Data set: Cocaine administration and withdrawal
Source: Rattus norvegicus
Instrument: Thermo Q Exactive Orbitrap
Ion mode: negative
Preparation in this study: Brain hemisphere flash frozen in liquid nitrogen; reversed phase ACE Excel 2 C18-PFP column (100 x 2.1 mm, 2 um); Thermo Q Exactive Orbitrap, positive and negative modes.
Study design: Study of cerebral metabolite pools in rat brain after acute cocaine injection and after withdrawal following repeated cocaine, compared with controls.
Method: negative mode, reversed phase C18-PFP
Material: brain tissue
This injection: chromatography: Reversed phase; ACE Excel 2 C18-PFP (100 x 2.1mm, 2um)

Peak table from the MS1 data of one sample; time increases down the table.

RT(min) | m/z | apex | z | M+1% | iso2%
4.50 | 436.3 | 6.8e3 | - | - | -
4.51 | 882.9 | 2.3e4 | - | - | -
4.51 | 447.3 | 8.2e3 | - | - | -
4.52 | 493.3 | 3.7e4 | 1 | 30 | 15
4.52 | 235.3 | 3.4e4 | 1 | 9 | -
4.52 | 528.3 | 3.3e4 | 1 | 31 | 15
4.52 | 263.8 | 2.1e4 | - | - | -
4.52 | 515.3 | 1.9e4 | 1 | 41 | -
4.52 | 550.4 | 1.3e4 | 1 | 26 | -
4.52 | 449.3 | 8.7e3 | - | - | -
4.52 | 424.3 | 2.6e4 | - | - | -
4.52 | 968.8 | 1.3e4 | 1 | 44 | -
4.53 | 877.6 | 2.6e4 | - | - | -
4.53 | 166.2 | 2.6e4 | - | - | -
4.53 | 355.3 | 2.1e4 | - | - | -
4.53 | 752.0 | 1.4e4 | - | - | -
4.53 | 439.1 | 8.4e3 | - | - | -
4.54 | 444.3 | 3.4e4 | 1 | 46 | 21
4.54 | 466.3 | 1.1e4 | - | - | -
4.54 | 847.6 | 9.3e3 | - | - | -
4.54 | 268.1 | 7.1e3 | - | - | -
4.55 | 367.2 | 7.9e3 | - | - | -
4.55 | 244.1 | 7.8e3 | 1 | 29 | -
4.55 | 436.2 | 1.7e4 | - | - | -
4.55 | 469.1 | 6.7e3 | - | - | -
4.56 | 425.2 | 9.1e3 | - | - | -
4.57 | 392.2 | 1.6e4 | 1 | 31 | -
4.57 | 414.3 | 9.4e3 | - | - | -
4.57 | 450.3 | 9.1e3 | - | - | -
4.57 | 174.2 | 8.9e3 | - | - | -
4.57 | 952.0 | 8.5e3 | - | - | -
4.58 | 211.1 | 1.6e4 | - | - | -
4.58 | 505.4 | 1.5e4 | - | - | -
4.59 | 554.3 | 1.5e4 | 1 | 32 | 28
4.59 | 283.2 | 1.4e4 | 1 | 21 | -
4.59 | 215.2 | 7.4e3 | - | - | -
4.59 | 383.3 | 1.4e4 | 1 | 36 | -
4.59 | 307.2 | 1.3e4 | 1 | 22 | -
4.59 | 403.3 | 9.7e3 | - | - | -
4.60 | 476.3 | 8.1e3 | - | - | -
4.61 | 423.3 | 2.2e4 | - | - | -
4.61 | 424.3 | 1.8e4 | - | - | -
4.61 | 497.3 | 8.7e3 | - | - | -
4.62 | 899.0 | 3.5e4 | - | - | -
4.62 | 262.1 | 2.1e4 | 1 | 23 | -
4.62 | 770.4 | 1.4e4 | - | - | -
4.62 | 264.1 | 8.6e3 | - | - | -
4.63 | 452.2 | 3.1e4 | 1 | 31 | 12
4.63 | 474.3 | 1.6e4 | 1 | 37 | -
4.63 | 557.9 | 1.0e4 | - | - | -
4.63 | 209.0 | 9.9e3 | - | - | -
4.63 | 297.1 | 9.2e3 | - | - | -
4.63 | 366.2 | 8.7e3 | - | - | -
4.63 | 239.2 | 3.7e4 | 1 | 15 | -
4.63 | 418.3 | 9.5e3 | - | - | -
4.63 | 291.1 | 8.9e3 | - | - | -
4.63 | 310.3 | 7.3e3 | - | - | -
4.64 | 621.5 | 2.4e4 | 1 | 38 | 23
4.64 | 446.3 | 1.2e4 | - | - | -
4.65 | 377.0 | 3.2e4 | 1 | 27 | -
4.65 | 398.9 | 1.6e4 | - | - | -
4.65 | 463.4 | 8.9e3 | - | - | -
4.66 | 299.3 | 2.9e4 | - | - | -
4.66 | 587.0 | 2.7e4 | 1 | 55 | 18
4.66 | 609.4 | 1.2e4 | 1 | 38 | -
4.66 | 649.3 | 1.1e4 | - | - | -
4.66 | 586.3 | 1.0e4 | - | - | -
4.66 | 338.2 | 9.2e3 | - | - | -
4.66 | 236.2 | 6.8e3 | - | - | -
4.66 | 667.3 | 2.3e4 | 1 | 29 | -
4.66 | 416.9 | 2.3e4 | - | - | -
4.66 | 644.8 | 1.7e4 | 1 | 40 | -
4.66 | 771.2 | 1.1e4 | 1 | 64 | -
4.66 | 404.3 | 9.6e3 | - | - | -
4.66 | 351.2 | 9.3e3 | - | - | -
4.66 | 689.3 | 8.5e3 | - | - | -
4.66 | 690.3 | 7.8e3 | - | - | -
4.66 | 522.4 | 6.8e3 | - | - | -
4.66 | 493.3 | 6.8e3 | - | - | -
4.67 | 896.7 | 1.5e4 | - | - | -
4.67 | 439.2 | 1.4e4 | - | - | -
4.67 | 405.2 | 1.2e4 | - | - | -
4.68 | 241.2 | 1.6e4 | - | - | -
4.68 | 375.1 | 9.5e3 | - | - | -
4.68 | 850.4 | 7.3e3 | - | - | -
4.69 | 498.4 | 8.0e3 | - | - | -
4.69 | 169.1 | 7.6e3 | - | - | -
4.69 | 388.3 | 7.2e3 | - | - | -
4.70 | 305.1 | 4.0e4 | 1 | 18 | 9
4.71 | 253.1 | 1.4e4 | 1 | 17 | -
4.71 | 167.0 | 1.4e4 | - | - | -
4.72 | 448.2 | 1.0e4 | 1 | 34 | -
4.72 | 272.8 | 7.4e3 | - | - | -
4.72 | 492.2 | 7.0e3 | - | - | -
4.72 | 955.7 | 7.0e3 | - | - | -
4.73 | 339.2 | 3.5e4 | 1 | 22 | -
4.73 | 271.2 | 1.9e4 | - | - | -
4.73 | 441.1 | 1.3e4 | 1 | 36 | -
4.73 | 856.7 | 1.2e4 | - | - | -
4.73 | 506.2 | 8.3e3 | - | - | -
4.73 | 482.4 | 7.3e3 | - | - | -
4.73 | 399.3 | 3.2e4 | 1 | 25 | -
4.73 | 188.2 | 2.4e4 | - | - | -
4.73 | 188.9 | 1.1e4 | - | - | -
4.73 | 505.1 | 1.0e4 | - | - | -
4.73 | 315.2 | 9.5e3 | - | - | -
4.73 | 283.2 | 8.3e3 | - | - | -
4.74 | 163.1 | 8.4e3 | - | - | -
4.74 | 206.9 | 6.9e3 | - | - | -
4.76 | 301.2 | 9.7e3 | 1 | 32 | -
4.78 | 213.2 | 1.4e4 | - | - | -
4.79 | 320.2 | 2.2e4 | 1 | 23 | -
4.79 | 303.1 | 1.4e4 | - | - | -
4.79 | 425.2 | 1.4e4 | - | - | -
4.79 | 356.2 | 1.2e4 | - | - | -
4.79 | 281.2 | 8.8e3 | - | - | -
4.79 | 342.2 | 7.7e3 | - | - | -
4.79 | 953.7 | 9.4e3 | - | - | -
4.79 | 179.2 | 6.7e3 | - | - | -
4.80 | 227.2 | 1.2e4 | - | - | -
4.81 | 502.3 | 1.8e4 | 1 | 29 | -
4.81 | 348.1 | 1.6e4 | 1 | 36 | -
4.81 | 350.0 | 1.1e4 | - | - | -
4.82 | 315.2 | 2.5e4 | 1 | 36 | -
4.82 | 505.7 | 2.2e4 | - | - | -
4.82 | 404.2 | 8.8e3 | - | - | -
4.82 | 471.3 | 7.0e3 | - | - | -
4.83 | 317.2 | 1.9e4 | - | - | -
4.83 | 477.2 | 1.4e4 | 1 | 51 | -
4.83 | 318.2 | 8.2e3 | - | - | -
4.83 | 428.3 | 2.5e4 | 1 | 27 | -
4.83 | 861.4 | 1.9e4 | 1 | 34 | -
4.83 | 405.4 | 1.8e4 | - | - | -
4.83 | 512.0 | 1.3e4 | 1 | 27 | -
4.83 | 402.2 | 1.2e4 | - | - | -
4.83 | 534.1 | 1.1e4 | - | - | -
4.83 | 859.5 | 9.0e3 | - | - | -
4.83 | 369.3 | 8.9e3 | - | - | -
4.83 | 323.2 | 8.3e3 | - | - | -
4.84 | 345.5 | 3.1e4 | 1 | 28 | -
4.84 | 344.5 | 2.4e4 | - | - | -
4.84 | 343.5 | 2.2e4 | - | - | -
4.84 | 327.2 | 2.0e4 | 1 | 33 | -
4.84 | 861.1 | 1.2e4 | 1 | 54 | -
4.84 | 342.5 | 1.2e4 | - | - | -
4.84 | 341.4 | 8.8e3 | - | - | -
4.85 | 338.3 | 7.9e3 | - | - | -
4.86 | 857.2 | 3.9e4 | - | - | -
4.86 | 939.7 | 6.8e3 | - | - | -
4.86 | 156.1 | 3.4e4 | - | - | -
4.86 | 270.2 | 3.3e4 | 1 | 13 | -
4.86 | 213.2 | 3.0e4 | 1 | 16 | -
4.86 | 563.3 | 2.8e4 | 1 | 44 | -
4.86 | 857.5 | 2.7e4 | - | - | -
4.86 | 337.3 | 1.9e4 | - | - | -
4.86 | 335.4 | 1.5e4 | - | - | -
4.86 | 693.5 | 1.3e4 | - | - | -
4.86 | 585.3 | 1.1e4 | 1 | 40 | 26
4.86 | 877.7 | 1.1e4 | - | - | -
4.86 | 419.2 | 9.8e3 | - | - | -
4.88 | 455.3 | 2.8e4 | 1 | 33 | -
4.88 | 355.1 | 1.8e4 | - | - | -
4.88 | 431.4 | 1.2e4 | - | - | -
4.89 | 348.2 | 1.5e4 | 1 | 31 | -
4.89 | 386.6 | 1.0e4 | - | - | -
4.89 | 383.2 | 9.3e3 | - | - | -
4.89 | 180.1 | 8.9e3 | - | - | -
4.89 | 854.8 | 7.1e3 | - | - | -
4.89 | 481.1 | 1.5e4 | 1 | 39 | -
4.89 | 229.1 | 1.3e4 | - | - | -
4.89 | 357.2 | 1.1e4 | - | - | -
4.89 | 818.4 | 1.1e4 | - | - | -
4.89 | 491.3 | 8.9e3 | - | - | -
4.89 | 872.4 | 7.0e3 | - | - | -
4.89 | 921.1 | 6.6e3 | - | - | -
4.90 | 381.2 | 3.9e4 | - | - | -
4.90 | 380.1 | 2.5e4 | - | - | -
4.90 | 520.4 | 1.3e4 | 1 | 53 | -
4.90 | 996.7 | 1.2e4 | - | - | -
4.90 | 484.3 | 9.6e3 | - | - | -
4.90 | 913.4 | 8.5e3 | - | - | -
4.90 | 850.1 | 7.1e3 | - | - | -
4.91 | 187.3 | 1.9e4 | - | - | -
4.91 | 257.2 | 1.6e4 | 1 | 26 | -
4.91 | 890.2 | 1.4e4 | - | - | -
4.91 | 195.1 | 1.3e4 | - | - | -
4.91 | 420.3 | 1.2e4 | - | - | -
4.91 | 698.1 | 1.1e4 | - | - | -
4.91 | 307.2 | 7.1e3 | - | - | -
4.91 | 352.1 | 7.0e3 | - | - | -
4.91 | 215.2 | 3.3e4 | 1 | 20 | -
4.91 | 985.7 | 1.2e4 | - | - | -
4.91 | 989.1 | 7.4e3 | - | - | -
4.92 | 311.2 | 3.0e4 | 1 | 24 | -
4.92 | 243.2 | 1.7e4 | 1 | 17 | -
4.92 | 433.3 | 1.5e4 | 1 | 34 | -
4.92 | 964.4 | 9.5e3 | - | - | -
4.92 | 974.2 | 7.8e3 | - | - | -
4.92 | 260.1 | 6.7e3 | - | - | -
4.93 | 377.2 | 2.5e4 | 1 | 24 | -
4.93 | 535.5 | 1.2e4 | - | - | -
4.93 | 865.4 | 1.2e4 | - | - | -
4.93 | 390.3 | 9.8e3 | - | - | -
4.93 | 183.2 | 9.8e3 | - | - | -
4.93 | 483.2 | 8.1e3 | - | - | -
4.93 | 983.5 | 7.8e3 | - | - | -
4.94 | 360.3 | 7.4e3 | - | - | -
4.94 | 882.0 | 7.1e3 | - | - | -
4.94 | 999.6 | 1.1e4 | - | - | -
4.94 | 327.3 | 8.4e3 | - | - | -
4.94 | 487.4 | 7.7e3 | - | - | -
4.94 | 947.6 | 7.4e3 | - | - | -
4.95 | 250.2 | 1.5e4 | - | - | -
4.95 | 253.2 | 1.4e4 | - | - | -
4.95 | 309.2 | 1.3e4 | - | - | -
4.96 | 407.2 | 1.8e4 | - | - | -
4.96 | 371.2 | 8.2e3 | - | - | -
4.96 | 942.7 | 6.7e3 | - | - | -
4.97 | 319.3 | 2.7e4 | 1 | 27 | -
4.97 | 339.3 | 2.3e4 | 1 | 22 | 21
4.97 | 301.2 | 1.2e4 | - | - | -
4.97 | 457.3 | 1.0e4 | - | - | -
4.97 | 765.6 | 7.8e3 | - | - | -
4.97 | 449.2 | 2.8e4 | - | - | -
4.97 | 399.2 | 1.9e4 | - | - | -
4.97 | 450.3 | 1.5e4 | - | - | -
4.97 | 583.3 | 1.1e4 | 1 | 61 | -
4.97 | 389.2 | 1.0e4 | - | - | -
4.97 | 285.3 | 9.1e3 | - | - | -
4.97 | 454.3 | 8.1e3 | - | - | -
4.97 | 344.3 | 7.7e3 | - | - | -
4.97 | 207.1 | 7.0e3 | - | - | -
4.98 | 412.9 | 3.9e4 | 1 | 14 | -
4.98 | 400.3 | 2.7e4 | - | - | -
4.98 | 519.2 | 1.7e4 | - | - | -
4.98 | 917.7 | 1.7e4 | - | - | -
4.98 | 350.3 | 1.2e4 | - | - | -
4.98 | 369.2 | 1.1e4 | - | - | -
4.98 | 861.3 | 9.9e3 | - | - | -
4.98 | 579.5 | 8.7e3 | - | - | -
4.98 | 475.5 | 8.0e3 | - | - | -
4.98 | 374.3 | 7.2e3 | - | - | -
4.98 | 504.3 | 7.0e3 | - | - | -
4.99 | 536.3 | 3.8e4 | 1 | 37 | 14
4.99 | 497.2 | 3.5e4 | - | - | -
4.99 | 325.2 | 2.5e4 | 1 | 28 | -
4.99 | 248.2 | 1.9e4 | - | - | -
4.99 | 277.2 | 1.2e4 | 1 | 29 | -
4.99 | 602.0 | 1.1e4 | - | - | -
4.99 | 510.4 | 8.0e3 | - | - | -
4.99 | 893.7 | 8.0e3 | - | - | -
4.99 | 620.0 | 7.1e3 | 1 | 57 | -
5.00 | 422.3 | 3.5e4 | - | - | -
5.00 | 803.4 | 2.4e4 | 1 | 80 | -
5.00 | 195.1 | 2.0e4 | - | - | -
5.00 | 877.1 | 1.9e4 | 1 | 36 | -
5.00 | 802.1 | 1.8e4 | - | - | -
5.00 | 423.3 | 1.7e4 | - | - | -
5.00 | 895.0 | 1.4e4 | - | - | -
5.00 | 916.4 | 1.1e4 | - | - | -
5.00 | 478.3 | 7.4e3 | - | - | -
5.00 | 834.0 | 6.8e3 | - | - | -
5.01 | 464.3 | 3.1e4 | 1 | 45 | -
5.01 | 444.4 | 2.8e4 | - | - | -
5.01 | 343.4 | 2.3e4 | - | - | -
5.01 | 510.7 | 1.9e4 | 1 | 41 | -
5.01 | 716.7 | 1.1e4 | - | - | -
5.01 | 763.0 | 1.1e4 | - | - | -
5.01 | 876.1 | 1.0e4 | - | - | -
5.01 | 992.3 | 9.3e3 | - | - | -
5.01 | 847.4 | 7.0e3 | - | - | -
5.01 | 891.4 | 1.8e4 | 1 | 33 | -
5.01 | 786.7 | 1.2e4 | 1 | 67 | -
5.01 | 785.7 | 1.1e4 | - | - | -
5.01 | 874.4 | 8.4e3 | 1 | 89 | -
5.01 | 854.9 | 8.4e3 | 1 | 40 | -
5.01 | 920.8 | 7.1e3 | - | - | -
5.02 | 257.3 | 2.7e4 | - | - | -
5.02 | 239.2 | 2.5e4 | - | - | -
5.02 | 915.1 | 1.1e4 | 1 | 46 | -
5.02 | 511.1 | 1.1e4 | - | - | -
5.02 | 375.2 | 9.7e3 | - | - | -
5.02 | 446.1 | 9.1e3 | - | - | -
5.02 | 377.3 | 8.8e3 | - | - | -
5.02 | 771.2 | 8.0e3 | - | - | -
5.02 | 447.2 | 3.5e4 | 1 | 32 | -
5.02 | 607.3 | 3.0e4 | 1 | 36 | -
5.02 | 313.3 | 2.7e4 | - | - | -
5.02 | 429.3 | 2.3e4 | - | - | -
5.02 | 943.5 | 2.1e4 | - | - | -
5.02 | 292.1 | 2.0e4 | - | - | -
5.02 | 539.1 | 1.4e4 | 1 | 46 | -
5.02 | 513.0 | 1.4e4 | - | - | -
5.02 | 998.7 | 1.3e4 | - | - | -
5.02 | 696.1 | 1.0e4 | 1 | 56 | -
5.02 | 596.9 | 9.8e3 | - | - | -
5.02 | 359.3 | 9.5e3 | - | - | -
5.02 | 753.0 | 9.5e3 | - | - | -
5.02 | 629.3 | 9.2e3 | - | - | -
5.02 | 215.2 | 8.5e3 | - | - | -
5.02 | 860.5 | 8.0e3 | - | - | -
5.02 | 831.7 | 8.0e3 | - | - | -
5.02 | 927.2 | 7.3e3 | - | - | -
5.02 | 303.2 | 7.2e3 | - | - | -
5.03 | 267.2 | 3.7e4 | - | - | -
5.03 | 341.3 | 2.0e4 | - | - | -
5.03 | 211.2 | 2.0e4 | - | - | -
5.03 | 217.2 | 1.1e4 | - | - | -
5.03 | 553.1 | 9.5e3 | - | - | -
5.03 | 334.4 | 8.8e3 | - | - | -
5.03 | 530.9 | 7.9e3 | - | - | -
5.03 | 570.9 | 7.2e3 | - | - | -
5.04 | 299.2 | 4.2e4 | 1 | 21 | -
5.04 | 235.2 | 3.7e4 | 1 | 15 | -
5.04 | 227.2 | 3.2e4 | 1 | 17 | -
5.04 | 285.1 | 2.9e4 | - | - | -
5.04 | 449.3 | 2.7e4 | - | - | -
5.04 | 994.4 | 1.7e4 | - | - | -
5.04 | 195.0 | 1.5e4 | - | - | -
5.04 | 996.0 | 8.9e3 | - | - | -
5.04 | 575.2 | 8.1e3 | - | - | -
5.04 | 127.1 | 7.0e3 | - | - | -
5.04 | 608.5 | 8.6e3 | - | - | -
5.04 | 298.4 | 7.2e3 | - | - | -
5.04 | 189.0 | 6.8e3 | - | - | -
5.05 | 335.2 | 1.6e4 | - | - | -
5.05 | 386.3 | 9.0e3 | - | - | -
5.05 | 314.4 | 8.3e3 | - | - | -
5.05 | 941.0 | 6.9e3 | - | - | -
5.05 | 418.3 | 6.7e3 | - | - | -
5.06 | 353.1 | 2.5e4 | - | - | -
5.06 | 505.3 | 1.1e4 | - | - | -
5.06 | 936.3 | 1.0e4 | - | - | -
5.06 | 414.4 | 7.9e3 | - | - | -
5.06 | 622.4 | 7.5e3 | - | - | -
5.07 | 679.3 | 2.5e4 | 1 | 31 | -
5.07 | 459.3 | 1.6e4 | - | - | -
5.07 | 291.2 | 1.5e4 | - | - | -
5.07 | 560.4 | 1.3e4 | - | - | -
5.07 | 939.1 | 1.2e4 | 1 | 47 | -
5.07 | 206.5 | 1.2e4 | - | - | -
5.07 | 756.9 | 1.1e4 | - | - | -
5.07 | 805.4 | 1.0e4 | - | - | -
5.07 | 458.4 | 8.7e3 | - | - | -
5.07 | 352.4 | 7.5e3 | - | - | -
5.07 | 652.7 | 7.4e3 | - | - | -
5.07 | 827.3 | 7.3e3 | - | - | -
5.07 | 440.6 | 7.2e3 | - | - | -
5.07 | 437.2 | 7.1e3 | - | - | -
5.07 | 885.2 | 1.7e4 | - | - | -
5.07 | 877.2 | 1.6e4 | - | - | -
5.07 | 797.7 | 1.3e4 | - | - | -
5.07 | 342.2 | 1.1e4 | - | - | -
5.07 | 397.3 | 1.0e4 | - | - | -
5.07 | 800.2 | 9.7e3 | - | - | -
5.07 | 955.0 | 9.0e3 | 1 | 42 | -
5.07 | 923.8 | 8.3e3 | - | - | -
5.07 | 694.3 | 6.9e3 | - | - | -
5.07 | 149.2 | 6.6e3 | - | - | -
5.07 | 547.4 | 6.6e3 | - | - | -
5.08 | 185.1 | 2.4e4 | - | - | -
5.08 | 385.2 | 2.0e4 | - | - | -
5.08 | 830.7 | 1.4e4 | - | - | -
5.08 | 339.3 | 1.3e4 | - | - | -
5.08 | 957.1 | 1.2e4 | - | - | -
5.08 | 621.3 | 1.1e4 | - | - | -
5.08 | 413.3 | 1.0e4 | - | - | -
5.08 | 494.3 | 1.0e4 | - | - | -
5.08 | 93.0 | 9.7e3 | - | - | -
5.08 | 205.2 | 9.1e3 | - | - | -
5.08 | 167.0 | 8.7e3 | - | - | -
5.08 | 742.3 | 8.5e3 | - | - | -
5.08 | 793.9 | 6.8e3 | - | - | -
5.08 | 370.5 | 6.8e3 | - | - | -
5.09 | 837.4 | 4.1e4 | - | - | -
5.09 | 633.3 | 1.3e4 | 1 | 60 | -
5.09 | 905.7 | 1.2e4 | - | - | -
5.09 | 516.5 | 1.0e4 | - | - | -
5.09 | 356.5 | 8.1e3 | - | - | -
5.09 | 209.2 | 1.8e4 | - | - | -
5.09 | 479.4 | 1.1e4 | - | - | -
5.09 | 703.3 | 1.0e4 | - | - | -
5.09 | 858.5 | 9.4e3 | - | - | -
5.09 | 655.4 | 9.4e3 | - | - | -
5.09 | 482.2 | 8.0e3 | - | - | -
5.09 | 903.4 | 7.6e3 | - | - | -
5.09 | 334.6 | 7.5e3 | - | - | -
5.10 | 265.2 | 1.8e4 | - | - | -
5.10 | 382.3 | 1.4e4 | - | - | -
5.10 | 367.3 | 1.1e4 | - | - | -
5.10 | 808.9 | 1.0e4 | - | - | -
5.10 | 368.3 | 7.6e3 | - | - | -
5.11 | 793.1 | 2.4e4 | - | - | -
5.11 | 967.0 | 2.0e4 | - | - | -
5.11 | 896.4 | 2.0e4 | - | - | -
5.11 | 966.3 | 1.6e4 | - | - | -
5.11 | 819.4 | 1.0e4 | 1 | 40 | -
5.11 | 964.8 | 9.5e3 | - | - | -
5.11 | 609.3 | 8.6e3 | - | - | -
5.11 | 810.5 | 8.4e3 | - | - | -
